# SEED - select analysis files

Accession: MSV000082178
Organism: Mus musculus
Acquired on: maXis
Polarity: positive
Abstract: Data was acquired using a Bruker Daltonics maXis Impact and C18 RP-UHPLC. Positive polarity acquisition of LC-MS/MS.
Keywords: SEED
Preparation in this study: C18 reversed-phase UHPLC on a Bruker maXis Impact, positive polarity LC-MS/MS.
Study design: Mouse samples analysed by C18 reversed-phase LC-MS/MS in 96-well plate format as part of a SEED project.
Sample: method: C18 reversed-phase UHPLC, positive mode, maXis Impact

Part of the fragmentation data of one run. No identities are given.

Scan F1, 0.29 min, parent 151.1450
above 40% of base peak: 76.076. 10-40%: 58.067. below 10%: 77.078 109.051.

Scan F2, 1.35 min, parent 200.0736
above 40% of base peak: 174.981 176.982. 10-40%: 138.963 140.961 156.973 158.972 192.986 194.992. below 10%: 120.951 122.084 125.003 151.122 175.973.

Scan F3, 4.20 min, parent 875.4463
above 40% of base peak: 330.129 477.198 576.267. 10-40%: 120.082 159.091 187.109 219.150 247.145 302.132 331.133 478.212 577.268 689.347 690.352.

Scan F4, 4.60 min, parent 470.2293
above 40% of base peak: 345.145. 10-40%: 158.117 346.150 347.161. below 10%: 109.102 133.103 159.118 161.130 163.148 173.130 187.151 189.163 229.162 412.221.

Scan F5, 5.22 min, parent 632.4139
above 40% of base peak: 632.415. 10-40%: 355.264 356.268 373.276 447.241 465.254. below 10%: 159.118 337.254 391.286 429.234 446.283 448.246 466.260 483.262.

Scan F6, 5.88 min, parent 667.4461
above 40% of base peak: 353.201 371.212. 10-40%: 354.204 372.215. below 10%: 335.190.

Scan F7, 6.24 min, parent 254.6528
above 40% of base peak: 91.054 93.070 95.086 107.086 119.087 130.047 143.056 144.063 170.078 177.087 203.061 225.134 239.096. 10-40%: 184.095.

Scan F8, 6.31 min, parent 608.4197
above 40% of base peak: 357.279. 10-40%: 358.283 431.248 447.241 449.257 450.260 467.267. below 10%: 402.261 410.260 411.267 429.232 448.244 465.253 468.273.

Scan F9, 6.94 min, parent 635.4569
above 40% of base peak: 337.207 355.217. 10-40%: 338.210 356.221. below 10%: 635.457.

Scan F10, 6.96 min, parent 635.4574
above 40% of base peak: 337.207 355.217. 10-40%: 338.209 356.220. below 10%: 635.457.

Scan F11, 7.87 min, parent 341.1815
above 40% of base peak: 341.182. below 10%: 146.997 189.045 201.038 223.070 241.076.

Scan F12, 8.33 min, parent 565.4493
above 40% of base peak: 565.449. 10-40%: 293.212 295.226. below 10%: 294.215 296.231.

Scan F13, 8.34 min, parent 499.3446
above 40% of base peak: 499.344. 10-40%: 372.221 484.308. below 10%: 218.122 242.116 328.229 337.214 373.223 496.352 497.357.

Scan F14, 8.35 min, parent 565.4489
above 40% of base peak: 565.449. 10-40%: 293.212 295.227. below 10%: 294.215 296.231 563.372.

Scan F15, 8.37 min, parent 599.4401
above 40% of base peak: 337.208. 10-40%: 319.198 338.212 355.221. below 10%: 279.235 320.203.

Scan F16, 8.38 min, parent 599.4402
above 40% of base peak: 337.209. 10-40%: 319.199 338.210 355.219. below 10%: 279.233.

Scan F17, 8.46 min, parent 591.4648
above 40% of base peak: 591.465. 10-40%: 293.212 321.244. below 10%: 294.215 322.247.

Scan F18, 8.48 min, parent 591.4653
above 40% of base peak: 591.465. 10-40%: 293.211 321.244. below 10%: 294.216 322.246 357.254 533.263 534.263.

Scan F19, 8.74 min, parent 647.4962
above 40% of base peak: 337.240 647.493. 10-40%: 333.245 338.240 339.225. below 10%: 334.244 357.228.

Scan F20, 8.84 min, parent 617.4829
above 40% of base peak: 319.229 321.243. 10-40%: 320.232 322.248 540.011 617.482. below 10%: 393.976 475.998 477.995 558.028.

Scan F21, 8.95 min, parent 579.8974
above 40% of base peak: 87.046 95.087 559.371. 10-40%: 240.925 559.869.

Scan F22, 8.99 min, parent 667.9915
above 40% of base peak: 117.093 175.135 233.177 622.033.

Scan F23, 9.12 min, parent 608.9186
above 40% of base peak: 87.045. 10-40%: 145.087 200.956 233.183 588.388 588.897.

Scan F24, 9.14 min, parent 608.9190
above 40% of base peak: 87.044. 10-40%: 117.094 145.091 233.177 588.389. below 10%: 203.132 359.209 589.395.

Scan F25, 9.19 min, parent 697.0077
above 40% of base peak: 117.093 175.138 233.178 389.260 447.301 694.457.

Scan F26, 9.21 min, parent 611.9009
above 40% of base peak: 611.900. 10-40%: 87.046 355.076. below 10%: 285.011 311.297 588.397 588.899 589.382 609.298.

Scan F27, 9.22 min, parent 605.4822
above 40% of base peak: 605.485. 10-40%: 307.229. below 10%: 87.046 308.236 321.244 322.252 603.415.

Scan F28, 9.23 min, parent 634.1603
above 40% of base peak: 634.158. 10-40%: 224.068 225.064 226.046 226.955 285.012 299.064 300.071 301.061 355.078 356.080 357.074 358.073 374.105.

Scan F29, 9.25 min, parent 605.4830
above 40% of base peak: 605.485. 10-40%: 307.229. below 10%: 87.045 308.233 321.246 322.250 603.418.

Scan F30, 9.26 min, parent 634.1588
above 40% of base peak: 634.156. 10-40%: 87.046 158.967 223.064 225.053 226.956 287.013 301.063 355.076 356.081 357.074 358.071 361.031 631.415.

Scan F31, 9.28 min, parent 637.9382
above 40% of base peak: 87.045. 10-40%: 145.090 203.134 226.953 617.426 634.151 635.167 636.157.

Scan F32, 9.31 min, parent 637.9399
above 40% of base peak: 87.046. 10-40%: 145.091 203.131 261.174 417.246 617.407 617.916 635.156. below 10%: 158.966 226.953 310.312 533.330 636.158.

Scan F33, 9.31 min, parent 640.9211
above 40% of base peak: 640.920. 10-40%: 87.045. below 10%: 145.087 200.126 203.133 311.304 327.335 359.213 412.191 417.255 533.329 591.380 617.411 617.918.

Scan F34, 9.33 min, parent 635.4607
above 40% of base peak: 87.045. 10-40%: 226.955 633.159. below 10%: 88.048 145.089 158.969 175.138 203.130 359.207 417.251 591.383 617.422.

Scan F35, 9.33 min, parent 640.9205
above 40% of base peak: 640.922. 10-40%: 87.045. below 10%: 203.130 283.264 310.318 359.214 417.246 528.812 588.893 591.391 617.414 617.916.

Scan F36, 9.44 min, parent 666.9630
above 40% of base peak: 87.044. 10-40%: 203.131 233.178 261.174 341.199 599.439 622.029 646.441 663.444.

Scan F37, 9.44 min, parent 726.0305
above 40% of base peak: 117.092 175.135 233.182 505.343 563.393.

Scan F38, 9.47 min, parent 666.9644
above 40% of base peak: 87.046. 10-40%: 145.088 203.134 261.173 533.342 646.427. below 10%: 117.093 175.137 200.123 229.146 319.221 622.046 646.948 649.424.

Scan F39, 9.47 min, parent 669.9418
above 40% of base peak: 669.944. 10-40%: 87.046. below 10%: 88.048 117.094 145.090 200.128 203.134 233.179 261.173 319.216 341.199 646.441 646.952 649.420.

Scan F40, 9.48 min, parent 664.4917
above 40% of base peak: 87.046. 10-40%: 117.093 203.133 261.175. below 10%: 145.090 157.125 175.133 200.127 341.202 399.241 475.298 646.439 646.936.

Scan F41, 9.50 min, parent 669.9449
above 40% of base peak: 669.943. 10-40%: 87.045. below 10%: 88.049 200.125 203.133 319.220 359.209 417.255 515.331 622.043 646.439 646.942 647.952 649.423.

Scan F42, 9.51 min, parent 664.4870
above 40% of base peak: 87.046. 10-40%: 117.094 203.132 417.253. below 10%: 99.082 145.089 175.140 200.124 261.174 341.203 359.207 475.288 646.446.

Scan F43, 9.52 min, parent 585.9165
above 40% of base peak: 157.125 582.881. 10-40%: 99.081 184.889 215.170 226.958 565.388 565.882 583.880.

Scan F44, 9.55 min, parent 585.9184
above 40% of base peak: 99.083 157.124 158.967 582.374 582.880. 10-40%: 115.077 175.138 565.387 565.909 583.383 583.883.

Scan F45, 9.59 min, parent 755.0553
above 40% of base peak: 117.095 175.137 233.179 563.385. 10-40%: 186.128 226.954 447.295.

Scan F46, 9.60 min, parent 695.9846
above 40% of base peak: 87.046. 10-40%: 117.091 216.925 261.173 341.198 675.462. below 10%: 99.083 145.087 175.138 203.133 226.959 675.974 692.476 693.453.

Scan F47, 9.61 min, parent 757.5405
above 40% of base peak: 757.532. 10-40%: 175.137. below 10%: 117.091 186.124 233.181 313.203 389.257 390.263 445.290 505.347 563.384 621.420 679.469 738.522.

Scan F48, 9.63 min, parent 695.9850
above 40% of base peak: 87.046. 10-40%: 203.131 675.468 675.963. below 10%: 81.032 117.093 145.088 175.136 200.125 261.174 417.254 475.298 591.387 676.463.

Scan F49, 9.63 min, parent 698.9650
above 40% of base peak: 698.967. 10-40%: 87.046. below 10%: 200.126 203.132 226.956 341.198 399.252 417.254 457.286 475.294 591.378 649.421 675.462 675.962.

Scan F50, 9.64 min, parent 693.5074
above 40% of base peak: 87.045. 10-40%: 117.092 175.136 203.133 261.174 691.467. below 10%: 88.049 145.087 157.132 200.128 226.956 417.255 533.336 690.462.

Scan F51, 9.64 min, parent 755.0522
above 40% of base peak: 117.092 175.136 621.435. 10-40%: 87.044 186.130 313.212 389.254 447.293 563.387 679.473 737.509 751.527.

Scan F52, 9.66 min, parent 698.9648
above 40% of base peak: 698.965. 10-40%: 87.046. below 10%: 81.032 117.093 145.085 175.136 200.127 203.132 341.199 359.205 417.254 591.385 675.460 675.953.

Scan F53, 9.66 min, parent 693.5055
above 40% of base peak: 87.045. 10-40%: 117.093 203.133 475.294 675.464 691.473. below 10%: 145.088 175.136 200.127 216.926 233.181 399.236 444.775 649.432.

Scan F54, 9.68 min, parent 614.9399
above 40% of base peak: 99.083 157.125 594.417 611.403 611.903 612.401. 10-40%: 87.048 117.093 362.835 429.283 565.389 594.923.

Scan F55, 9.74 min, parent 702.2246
above 40% of base peak: 223.069 299.067 355.076 359.038 698.465 698.965 699.469. 10-40%: 225.046 226.957 285.018 356.080 371.110 429.098 699.971.

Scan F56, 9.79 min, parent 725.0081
above 40% of base peak: 87.046. 10-40%: 200.126 203.133 261.176. below 10%: 117.093 145.090 175.134 233.179 319.221 341.199 417.254 533.337 704.486 704.985.

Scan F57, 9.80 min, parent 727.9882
above 40% of base peak: 727.988. 10-40%: 87.046 203.133. below 10%: 200.126 261.178 341.204 417.253 704.479 704.984 724.826 725.167 725.502 725.839 726.181.

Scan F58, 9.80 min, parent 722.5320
above 40% of base peak: 87.045. 10-40%: 117.095 175.137 203.133 233.179 261.174 341.204 417.253. below 10%: 115.077 145.090 200.128 319.217 475.298 704.479.

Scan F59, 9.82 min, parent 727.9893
above 40% of base peak: 727.990. 10-40%: 87.046. below 10%: 203.132 261.174 341.199 417.250 649.425 704.486 704.982 724.835 725.163 725.505 725.845 726.174.

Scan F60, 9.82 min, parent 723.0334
above 40% of base peak: 87.046. 10-40%: 117.091 203.132 704.479. below 10%: 81.032 145.090 175.137 200.124 229.147 261.174 341.201 399.244 475.297 591.377.

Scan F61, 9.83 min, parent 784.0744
above 40% of base peak: 117.093 175.138 186.129 447.300. 10-40%: 87.047 99.082 115.077 233.178 273.195 389.248 505.338 621.425 679.475 737.530.

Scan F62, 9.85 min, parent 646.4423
above 40% of base peak: 646.442. 10-40%: 157.127 623.446. below 10%: 215.169 216.927 226.957 240.924.

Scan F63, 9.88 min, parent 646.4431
above 40% of base peak: 646.443. 10-40%: 157.127. below 10%: 99.083 158.968 429.293 623.444 623.944.

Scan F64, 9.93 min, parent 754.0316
above 40% of base peak: 87.046. 10-40%: 117.094 175.139 200.124 203.132 733.501. below 10%: 88.046 115.078 145.088 233.177 234.182 319.218 533.341 734.004.

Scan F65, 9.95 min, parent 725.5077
above 40% of base peak: 87.045 203.132 725.504. 10-40%: 117.091 145.093 157.127 175.137 216.927 226.959 261.175 417.261 438.299 467.319 690.491.

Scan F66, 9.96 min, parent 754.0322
above 40% of base peak: 87.046. 10-40%: 117.092 145.090 200.124 203.131 261.176 733.503. below 10%: 175.137 229.143 233.181 341.201 417.253 533.345 734.014.

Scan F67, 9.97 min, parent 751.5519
above 40% of base peak: 87.046. 10-40%: 203.132 233.181 261.175. below 10%: 145.090 200.127 204.138 319.220 341.199 359.210 417.254 475.300 533.337 748.494.

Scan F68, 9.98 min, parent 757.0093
above 40% of base peak: 757.009. 10-40%: 87.045. below 10%: 88.048 117.094 145.090 200.126 203.133 229.146 261.175 341.204 417.250 475.293 707.462 733.503.

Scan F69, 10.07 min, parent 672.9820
above 40% of base peak: 157.126 669.443 669.948. 10-40%: 87.045 99.080 115.078 215.168 233.180 371.255 420.829 429.286 652.461 652.963 670.448.

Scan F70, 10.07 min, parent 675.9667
above 40% of base peak: 675.962. 10-40%: 157.125. below 10%: 99.084 115.078 200.956 215.176 371.245 429.296 640.911 652.460 652.963 653.458.

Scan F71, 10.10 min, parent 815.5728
above 40% of base peak: 815.572. 10-40%: 117.095 389.262. below 10%: 87.046 115.077 157.127 175.137 226.955 233.178 447.301 505.344 563.384 621.438 785.530.

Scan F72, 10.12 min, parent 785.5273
above 40% of base peak: 785.530. 10-40%: 87.046. below 10%: 145.087 203.132 229.145 261.178 341.200 417.258 475.297 533.338 762.530 783.053 783.545 783.893.

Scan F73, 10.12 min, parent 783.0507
above 40% of base peak: 87.046. 10-40%: 117.094 175.136 200.126 203.133 261.173 417.250. below 10%: 81.034 88.049 99.083 115.078 145.087 233.181 319.217.

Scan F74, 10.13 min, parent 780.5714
above 40% of base peak: 87.046. 10-40%: 117.092 203.133 261.175. below 10%: 81.032 145.088 175.137 200.126 233.178 319.210 457.286 475.297 533.339 762.531.

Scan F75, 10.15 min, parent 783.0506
above 40% of base peak: 87.046. 10-40%: 117.093 145.088 175.136 200.126 203.131 261.172 417.253. below 10%: 226.954 229.146 233.180 591.379 649.420 783.051.

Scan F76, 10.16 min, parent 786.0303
above 40% of base peak: 786.030. 10-40%: 87.046. below 10%: 200.127 203.132 261.173 359.209 417.250 475.299 533.338 591.378 762.528 783.209 783.548 783.893.

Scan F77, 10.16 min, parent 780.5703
above 40% of base peak: 87.046 203.131. 10-40%: 117.093 145.089 175.137 200.127 229.147 261.176 341.195. below 10%: 81.033 157.126 319.220 359.210 591.381.

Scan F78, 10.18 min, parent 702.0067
above 40% of base peak: 157.125 698.463 698.967. 10-40%: 87.046 115.078 117.095 158.967 226.957 429.292 675.960 681.477 699.471 699.969. below 10%: 99.083.

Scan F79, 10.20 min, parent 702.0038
above 40% of base peak: 157.125 226.956 698.464 698.965 699.468. 10-40%: 87.046 90.978 99.082 115.079 117.093 371.246 681.475 681.981 699.976.

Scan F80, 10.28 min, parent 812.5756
above 40% of base peak: 87.046. 10-40%: 117.094 175.138 200.125 203.132 261.174. below 10%: 88.048 145.090 204.137 319.220 341.201 359.208 417.255 475.295.

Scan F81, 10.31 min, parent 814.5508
above 40% of base peak: 814.552. 10-40%: 87.046. below 10%: 81.033 145.088 200.126 203.132 204.136 229.148 258.171 261.175 319.215 417.254 812.073 812.577.

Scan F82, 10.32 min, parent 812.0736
above 40% of base peak: 87.046. 10-40%: 117.093 145.090 200.125 203.133 229.145 261.176. below 10%: 157.125 175.137 233.179 319.219 475.297 515.327 591.381.

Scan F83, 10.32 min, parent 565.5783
above 40% of base peak: 282.285 310.316. 10-40%: 90.978 158.967 226.957 281.302 283.287 299.310 309.332 311.320 327.344 563.384 565.577. below 10%: 300.320.

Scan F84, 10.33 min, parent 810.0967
above 40% of base peak: 87.046 203.132. 10-40%: 117.094 175.136 200.128 229.146 233.178 261.175 417.254. below 10%: 145.089 341.201 475.300 533.344 792.060.

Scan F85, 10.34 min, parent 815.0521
above 40% of base peak: 815.053. 10-40%: 87.046. below 10%: 81.032 145.090 200.126 203.133 261.177 417.256 475.298 765.508 791.549 812.077 812.576 813.076.

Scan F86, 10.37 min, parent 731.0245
above 40% of base peak: 157.126 727.487 727.985 728.494. 10-40%: 87.046 115.075 117.094 175.140 215.175 226.954 727.555 728.852 728.990 729.495.

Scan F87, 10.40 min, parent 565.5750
above 40% of base peak: 282.285 310.318. 10-40%: 90.977 158.967 226.956 281.300 283.290 299.312 309.332 311.319 327.343 562.336 565.579. below 10%: 563.382.

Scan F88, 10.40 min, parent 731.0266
above 40% of base peak: 157.126 727.484 727.987 728.484. 10-40%: 87.048 115.080 158.968 175.137 177.121 206.146 215.169 226.956 710.501 728.993.

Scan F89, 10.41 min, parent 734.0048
above 40% of base peak: 734.004. 10-40%: 157.125 226.955. below 10%: 87.045 99.083 158.128 158.966 177.123 206.142 215.167 371.247 429.293 710.499 731.523.

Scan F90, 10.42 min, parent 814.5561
above 40% of base peak: 814.548. 10-40%: 87.045. below 10%: 81.030 145.090 158.966 200.123 203.132 226.955 258.164 261.174 733.496 734.018 812.069 812.578.

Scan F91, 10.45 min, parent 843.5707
above 40% of base peak: 843.572. 10-40%: 87.046 203.131. below 10%: 117.092 200.125 229.146 261.174 341.199 417.254 475.296 591.381 841.096 841.596 841.937.
